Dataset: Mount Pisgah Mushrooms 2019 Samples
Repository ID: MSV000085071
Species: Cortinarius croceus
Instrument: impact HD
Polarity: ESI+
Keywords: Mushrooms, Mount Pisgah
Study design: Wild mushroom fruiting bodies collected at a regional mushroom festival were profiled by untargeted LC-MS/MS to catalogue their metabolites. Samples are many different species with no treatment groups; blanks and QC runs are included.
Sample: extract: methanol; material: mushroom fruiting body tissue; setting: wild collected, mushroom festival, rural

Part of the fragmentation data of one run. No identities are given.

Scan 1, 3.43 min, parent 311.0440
138.1045 3
184.0328 8
212.0294 15
227.0543 13
239.0192 5
240.0260 11
255.0513 5
267.0154 13
268.0234 71
269.0275 9
283.0482 15
292.2153 10
296.0198 8
311.0440 100

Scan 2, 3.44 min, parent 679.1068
311.0439 24
312.0471 6
333.0273 100
334.0314 21
351.0382 64
352.0422 13
677.3384 4

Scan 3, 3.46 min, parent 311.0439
136.0874 3
184.0319 9
212.0295 15
227.0541 13
237.0393 3
239.0188 5
240.0262 11
245.0903 4
255.0507 4
265.0337 3
267.0159 11
268.0233 68
269.0264 9
283.0478 16
291.2017 3
292.2146 5
296.0197 9
311.0439 100

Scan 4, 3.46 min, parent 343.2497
72.0131 11
86.0675 8
88.0099 42
98.0680 18
100.0844 10
128.0822 13
129.0417 10
132.0773 23
144.0788 100
157.1113 19
172.1130 22
173.1090 11
185.1092 45
186.0914 9
186.1294 17
198.1668 28
219.1181 7
228.0858 9
231.1175 55
309.0281 7
325.0240 8
327.0392 14

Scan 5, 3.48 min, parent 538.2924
127.0079 27
145.0201 18
185.0791 20
186.0854 8
193.1037 5
211.1163 6
293.1993 8
417.2148 29
418.2180 8
419.2291 15
435.2267 18
436.2287 5
437.2417 100
438.2454 21
478.3051 7
479.2165 7
481.2325 7
494.3010 67
495.3043 23
496.3158 69
497.3194 14
498.3293 6

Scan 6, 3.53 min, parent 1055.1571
327.0400 35
328.0433 14
345.0513 14
346.0547 6
349.0233 100
350.0265 18
367.0343 97
368.0378 19
709.0530 6

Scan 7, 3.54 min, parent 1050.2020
327.0399 100
328.0432 19
345.0514 52
346.0545 10
349.0233 56
350.0262 6
367.0343 50
368.0381 5
709.0513 6

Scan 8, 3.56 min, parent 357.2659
84.0514 11
86.0669 50
98.0687 89
99.0713 6
113.0806 7
130.0622 17
140.1215 7
141.0789 37
169.1489 9
186.1293 7
187.0887 28
197.1465 7
212.1838 100
213.1876 14
243.1552 22
297.0273 14
312.0508 6
339.0405 4
357.2652 4

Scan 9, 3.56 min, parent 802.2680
184.0703 9
327.0404 13
345.0059 6
494.2997 4
513.1528 5
545.1777 13
546.1819 4
573.1746 14
574.1812 20
575.1845 10
699.2005 18
700.2040 7
758.2764 100
759.2803 48
760.2786 17
761.2817 5

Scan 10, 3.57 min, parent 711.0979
129.0773 7
185.0816 12
186.0926 82
187.0948 15
311.0432 8
327.0401 32
328.0444 11
333.0240 8
345.0086 25
345.0506 8
345.1906 36
346.1904 17
347.0045 12
347.1772 9
349.0227 100
350.0273 13
351.2072 10
365.1031 9
365.1891 8
367.1756 34
708.3835 17
709.4073 18

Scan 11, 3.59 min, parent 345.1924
118.0239 5
184.1504 4
186.0930 14
271.0463 5
281.0312 6
301.9868 9
309.0279 100
310.0315 19
327.0393 23

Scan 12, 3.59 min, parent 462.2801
136.0383 9
185.0787 2
330.1973 5
348.2098 3
426.2593 3
444.2694 43
445.2731 15
446.2766 3
460.2936 3
462.2806 100

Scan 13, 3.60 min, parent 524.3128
127.0076 35
145.0206 9
185.0789 62
186.0858 26
209.0934 24
230.0801 10
263.1080 7
277.2044 5
281.1197 9
385.2256 5
403.2343 36
404.2380 12
406.2997 4
421.2458 100
422.2492 30
423.2473 9
480.3217 88
481.3242 28
482.3252 9
521.3241 5

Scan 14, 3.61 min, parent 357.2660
72.0493 17
84.0509 58
86.0672 4
98.0683 25
116.0814 10
144.0793 46
169.1488 26
197.1462 12
198.1671 100
199.1702 14
200.1104 11
231.1549 5
241.1384 8
243.1549 36
244.1570 5
297.0279 5

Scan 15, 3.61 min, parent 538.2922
127.0076 18
145.0194 12
185.0791 6
209.0948 8
229.1264 4
297.0286 6
348.2085 10
392.1760 9
417.2142 8
433.2109 8
435.2255 100
436.2289 31
437.2359 18
451.2217 8
492.2835 6
494.3010 89
495.3038 28
496.3113 18
535.3240 6
536.3241 5
538.2953 7

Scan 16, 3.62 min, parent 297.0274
129.0456 2
141.0457 6
157.0431 8
159.0225 5
167.0290 4
171.0229 6
185.0404 8
199.0212 4
213.0375 57
214.0408 7
227.0178 17
228.0208 2
241.0348 9
245.0294 9
269.0310 14
297.0275 100

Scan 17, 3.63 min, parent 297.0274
139.0307 3
141.0474 9
143.0258 3
157.0432 11
159.0230 7
167.0283 5
171.0231 8
185.0408 12
195.0266 4
199.0208 4
213.0376 71
214.0420 8
227.0172 19
241.0349 8
245.0292 10
269.0313 15
297.0273 100

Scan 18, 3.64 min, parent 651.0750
120.0563 10
185.0809 34
186.0863 14
293.1989 40
294.2045 11
297.0288 62
298.0298 15
299.0343 10
319.0105 58
325.0103 19
337.0228 100
338.0257 18
357.2668 11
379.2505 13
426.2475 13
458.2715 19
512.3573 10
551.2793 18
610.3552 24
648.3708 25
649.0321 11
649.3668 37

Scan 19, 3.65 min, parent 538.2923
127.0081 21
139.0890 5
145.0203 12
185.0789 10
193.1023 5
209.0950 8
297.1159 6
392.1752 9
417.2162 7
433.2097 5
435.2259 100
436.2293 29
437.2350 11
451.2218 9
479.2165 6
492.2853 8
494.3011 79
495.3033 27
496.3113 15
535.3309 13
536.3329 10
538.2944 7

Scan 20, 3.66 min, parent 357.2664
72.0496 27
84.0511 59
88.0100 16
96.0538 5
98.0685 7
132.0415 28
142.0634 16
144.0423 4
144.0797 17
156.1163 5
169.1487 10
182.0984 4
197.1463 4
198.1672 86
199.1703 12
200.1099 100
201.1136 8
243.1553 17

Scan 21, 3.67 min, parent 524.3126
127.0080 14
185.0789 13
186.0880 4
236.1338 7
263.1076 6
281.1179 6
403.2360 15
419.2286 4
421.2463 100
422.2493 30
423.2498 8
465.2367 7
480.3215 40
481.3250 16
482.3271 6

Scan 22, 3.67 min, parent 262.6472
81.0405 8
91.0255 13
93.0423 9
95.0579 10
105.0426 9
107.0587 8
109.0739 9
119.0594 13
121.0775 8
125.9991 10
127.0080 100
128.0092 9
133.0774 12
147.0931 12
152.9902 17
170.1086 11
171.0018 46
185.0807 22
186.0871 68
230.0791 25
247.1139 9
261.1302 13

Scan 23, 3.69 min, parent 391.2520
72.0496 23
84.0512 63
120.0555 13
132.0565 83
133.0596 8
166.0661 6
178.0664 75
179.0716 9
182.1347 5
198.1671 100
199.1706 16
200.1096 19
203.1350 7
231.1325 6
236.1325 6
277.1424 26
389.1987 4
391.2479 7

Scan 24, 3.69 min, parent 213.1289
70.0332 27
72.0494 7
79.0258 7
84.9317 7
86.0301 80
87.0345 8
91.0276 10
93.0413 8
97.0445 6
98.0325 100
99.0355 6
105.0445 11
107.0615 8
109.0384 10
109.0736 9
110.0752 7
127.0123 8
127.0875 13
128.0916 6
133.0746 11
198.0324 12
213.1271 23

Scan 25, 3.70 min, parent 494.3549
95.0322 17
113.0446 28
251.1246 12
391.2886 100
392.2912 28
450.3640 72
451.3674 24
473.2852 4

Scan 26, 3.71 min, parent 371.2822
86.0670 42
98.0686 100
99.0722 7
116.0808 6
127.0967 5
144.0791 23
155.0960 25
183.1661 12
201.1050 18
211.1631 6
212.1838 98
213.1868 14
257.1717 25

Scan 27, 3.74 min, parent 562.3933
144.0789 6
236.1339 100
237.1376 14
348.2074 17
390.2415 41
391.2444 10
408.2337 5
409.2367 17
426.2445 13
427.2474 39
428.2516 10
434.2572 7
444.2904 33
445.2939 9
494.3448 38
495.3463 13
512.3552 77
513.3585 24
526.3712 16
527.3746 6
544.3828 7
560.3392 6

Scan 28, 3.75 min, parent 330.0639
196.9817 39
198.9794 10
207.0034 4
211.9937 14
213.9908 5
235.0004 7
237.0160 8
252.0275 4
262.9970 55
264.0010 8
264.9949 17
268.0234 4
280.0245 14
285.0272 5
298.0361 100
299.0380 9
300.0336 25
311.0441 27
312.0477 6
313.0223 9

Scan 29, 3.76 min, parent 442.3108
86.0675 7
111.0536 6
132.0778 5
136.0383 10
139.0882 10
157.0648 9
185.0791 4
186.0932 26
196.1865 4
198.1673 100
199.1704 11
214.1635 10
226.1633 6
236.1343 6
242.1968 9
244.1761 48
245.1778 8
270.1558 13
270.1931 11
293.1996 11
396.3049 6
442.3097 25

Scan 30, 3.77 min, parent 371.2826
86.0669 63
87.0697 5
88.0102 12
98.0686 100
99.0720 10
127.0984 8
144.0794 10
152.0483 5
155.0959 15
156.1168 8
183.1658 8
198.1314 11
201.1056 9
212.1835 87
213.1867 13
214.1265 5
257.1725 16

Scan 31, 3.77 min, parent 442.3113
83.0560 5
86.0672 9
111.0545 5
132.0779 5
139.0878 15
157.0644 12
186.0923 9
196.1875 6
198.1674 100
199.1702 15
226.1618 5
236.1327 4
242.1964 11
244.1761 43
245.1781 8
270.1923 10
293.1971 6
396.3011 4
424.2984 5
442.3096 20

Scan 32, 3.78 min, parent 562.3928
144.0798 6
236.1338 100
237.1363 13
348.2082 32
349.2116 7
390.2410 36
391.2448 10
412.2652 5
444.2911 37
445.2939 13
476.3321 5
494.3444 39
495.3473 12
512.3550 74
513.3578 30
514.3595 5
515.3471 5
526.3710 14
527.3785 4
530.3665 6
544.3837 8

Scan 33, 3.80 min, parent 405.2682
86.0673 50
98.0685 64
99.0717 5
120.0554 34
121.0590 6
127.0076 7
132.0568 78
133.0600 9
144.0781 5
178.0664 39
185.0781 7
186.0856 5
189.0840 10
212.1842 100
213.1868 15
217.1539 5
235.0927 6
245.1507 4
246.1693 16
291.1587 24
292.1651 6
405.2688 7

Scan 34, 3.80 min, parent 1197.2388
282.0399 100
283.0435 17
300.0515 62
301.0546 9

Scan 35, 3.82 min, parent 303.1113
204.0605 28
218.0775 8
219.0850 21
225.0750 10
226.0821 8
227.0545 8
228.0612 4
242.0786 21
243.0858 13
246.0743 12
255.0522 4
257.1031 49
258.1064 7
261.0985 100
262.1021 11
270.0755 21
285.0999 59
286.1039 8
303.1112 15

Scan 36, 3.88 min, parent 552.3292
104.0799 11
124.9742 4
154.1120 9
184.0543 70
185.0582 5
447.2666 4
449.2820 17
450.2855 6
463.2628 17
464.2674 4
465.2776 100
466.2822 31
493.2726 11
512.3118 5
534.3190 5
550.3244 7

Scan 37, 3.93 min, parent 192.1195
91.0255 67
92.0288 4
109.0382 14
119.0246 100
120.0283 6
192.1200 8

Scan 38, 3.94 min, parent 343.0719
232.0967 7
282.0396 17
297.0644 7
309.0286 18
325.0606 100
326.0642 14

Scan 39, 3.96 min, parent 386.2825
154.1371 10
168.1540 45
169.1570 5
214.1633 100
215.1660 14
334.2278 4

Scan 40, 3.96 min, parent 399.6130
86.0305 19
123.0554 13
125.9996 8
184.0706 6
185.0788 52
186.0848 9
208.1157 33
209.1186 6
228.1806 17
243.1555 100
244.1567 14
246.1180 6
254.1995 4
269.1366 4
286.1926 5
292.0453 6
297.1184 5
300.2022 6
397.2148 15
397.2478 25

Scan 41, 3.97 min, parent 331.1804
127.0062 6
145.0415 10
157.0433 5
157.0794 7
159.0590 9
161.0750 10
171.0601 18
188.0637 9
189.0718 5
203.0890 100
204.0925 11
215.0894 14
227.1279 7
229.1077 12
267.1609 8
268.0225 7
311.0441 34
312.0452 6
313.0253 5
313.1679 6
315.0747 14
331.1802 27

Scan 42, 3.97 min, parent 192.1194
91.0254 69
105.0432 5
109.0380 14
119.0246 100
120.0276 4
135.0930 5
192.1201 10

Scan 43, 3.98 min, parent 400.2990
98.0322 14
142.1360 7
210.1680 12
228.1798 100
229.1834 15

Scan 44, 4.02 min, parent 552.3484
449.2821 22
450.2869 7
465.2778 100
466.2816 30
467.2826 5
493.2735 31
494.2772 11
552.3466 16

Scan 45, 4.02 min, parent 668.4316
127.0080 20
145.0201 6
185.0784 4
212.1044 16
213.1102 4
253.1225 36
254.1266 5
255.1246 5
297.1156 4
311.1917 34
312.1976 17
421.2461 9
547.3552 11
624.4405 100
625.4435 43
626.4423 11

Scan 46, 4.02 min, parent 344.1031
91.0249 6
93.0419 6
105.0423 7
109.0734 14
121.0739 6
127.0071 9
155.0839 11
175.0925 6
211.1145 5
240.0609 6
271.0456 11
281.0312 9
282.0607 5
299.0436 6
308.0801 6
309.0287 100
310.0309 22
325.0645 5
326.0923 49
327.0405 41
327.0973 11
328.0445 6

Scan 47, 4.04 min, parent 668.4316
127.0076 19
145.0195 9
185.0792 6
186.0858 4
212.1040 12
213.1111 5
237.1436 4
253.1219 37
254.1258 5
255.1253 5
307.1768 4
311.1920 26
312.1985 16
351.2066 12
353.2199 11
421.2461 12
547.3540 16
548.3582 7
565.3625 5
624.4402 100
625.4437 49
626.4415 13

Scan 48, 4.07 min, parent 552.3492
104.0806 6
171.0972 7
173.1128 9
184.0546 28
211.1303 6
314.1997 5
316.2131 6
447.2679 5
449.2825 24
450.2859 8
452.3142 6
463.2632 22
465.2777 100
466.2819 33
467.2845 6
480.3081 7
493.2738 33
494.2788 10
498.3234 6
550.3215 9
550.3696 6
552.3473 18

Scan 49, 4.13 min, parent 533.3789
179.1236 9
184.0539 100
236.1336 16
277.2044 6
351.2429 7
518.3209 4
530.3622 5
533.3783 24

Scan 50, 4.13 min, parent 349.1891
249.0951 94
250.0964 10
283.0475 8
304.2152 5
333.1968 4
349.1892 100

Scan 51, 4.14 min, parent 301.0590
199.0575 10
227.0544 9
240.0268 5
268.0236 6
283.0477 100
284.0514 14

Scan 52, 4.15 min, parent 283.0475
141.0473 2
156.0356 1
168.0364 1
169.0438 3
171.0598 3
181.0462 2
184.0328 6
197.0413 2
199.0573 32
200.0617 3
212.0302 3
225.0389 4
226.0446 1
227.0544 18
228.0582 2
240.0264 16
241.0296 2
255.0511 5
268.0234 13
269.0267 2
270.0383 3
283.0475 100

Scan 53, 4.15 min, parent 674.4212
185.0790 100
186.0844 21
187.0757 5
229.0723 9
230.0798 24
349.1896 10
351.2056 16
630.4307 27
631.4341 14
674.4213 23

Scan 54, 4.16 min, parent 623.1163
225.1110 9
283.0483 7
289.9320 8
323.0422 39
324.0457 9
331.9438 12
351.2061 13
381.2151 12
383.2357 9
393.9643 20
413.9700 12
415.9685 15
425.3001 8
455.9807 17
457.9774 7
475.9922 19
477.9860 38
533.2646 9
540.0059 100
541.0052 11
558.0153 31
621.3736 6

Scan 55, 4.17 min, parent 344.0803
196.9819 42
198.9794 13
212.9781 6
266.0444 51
267.0476 6
268.0417 15
293.1996 4
312.0524 100
313.0561 11
314.0501 27

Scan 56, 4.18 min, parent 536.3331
104.0798 17
124.9748 5
184.0540 100
185.0579 6
449.2819 10
518.3220 18
519.3260 5

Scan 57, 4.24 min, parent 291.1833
88.0467 16
91.0254 7
93.0407 4
95.0212 21
95.0580 5
105.0425 7
107.0221 11
118.0606 6
119.0602 5
121.0403 5
122.0545 5
131.0613 5
145.0778 5
149.0736 10
151.0894 12
163.0897 8
175.0914 7
177.0717 8
193.1044 8
242.2327 100
243.2361 23
272.2463 4

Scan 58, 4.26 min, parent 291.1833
79.0234 7
88.0467 20
91.0262 9
93.0415 8
95.0206 22
95.0571 7
105.0427 12
107.0220 15
107.0594 6
118.0606 7
121.0394 7
131.0614 9
133.0777 7
149.0740 12
151.0896 18
175.0919 9
177.0701 10
177.1070 6
193.1033 18
242.2329 100
243.2360 20
245.1747 8

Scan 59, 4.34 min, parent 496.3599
109.0748 4
121.0756 4
133.0767 5
144.0795 6
147.0939 5
159.0955 5
185.0794 5
186.0856 5
236.1340 100
237.1380 10
336.1145 5
478.3486 14
496.3601 78

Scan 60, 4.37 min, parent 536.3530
184.0542 13
431.2691 5
433.2867 20
434.2900 7
447.2667 24
448.2691 7
449.2827 100
450.2867 30
451.2897 5
459.2683 13
477.2798 6
534.3397 4
536.3535 21

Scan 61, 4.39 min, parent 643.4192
333.1942 100
334.1974 20
335.2096 86
336.2130 13

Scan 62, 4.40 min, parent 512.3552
144.0792 5
236.1340 88
237.1376 11
494.3439 14
495.3470 5
496.3589 7
512.3553 100

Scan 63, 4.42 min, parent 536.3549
184.0540 7
431.2715 21
432.2742 6
447.2665 100
448.2706 27
449.2803 15
450.2834 5
475.2627 14
476.2675 4
534.3370 10
536.3500 4
